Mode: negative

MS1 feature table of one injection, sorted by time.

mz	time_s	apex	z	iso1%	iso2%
189.891	1149	6.1e0	-	-	-
453.692	1150	8.1e0	-	-	-
450.776	1150	6.1e0	-	-	-
215.827	1150	5.1e0	-	-	-
145.906	1151	1.0e1	-	-	-
256.842	1151	6.1e0	-	-	-
217.882	1151	4.1e0	-	-	-
310.784	1152	1.7e1	-	-	-
298.794	1152	1.0e1	-	-	-
307.860	1152	7.1e0	-	-	-
104.931	1152	4.1e0	-	-	-
186.892	1153	7.1e0	-	-	-
673.601	1153	6.1e0	-	-	-
116.927	1154	8.1e0	-	-	-
352.857	1155	7.1e0	-	-	-
445.677	1157	1.0e1	-	-	-
452.705	1158	9.1e0	-	-	-
396.836	1158	7.1e0	-	-	-
309.804	1159	1.1e1	-	-	-
398.704	1159	5.1e0	-	-	-
217.825	1161	1.4e1	-	-	-
305.874	1161	6.1e0	-	-	-
187.942	1161	4.1e0	-	-	-
214.829	1162	9.0e0	-	-	-
240.871	1162	7.1e0	-	-	-
390.824	1164	1.6e1	-	-	-
219.841	1164	9.1e0	-	-	-
102.951	1165	9.5e0	-	-	-
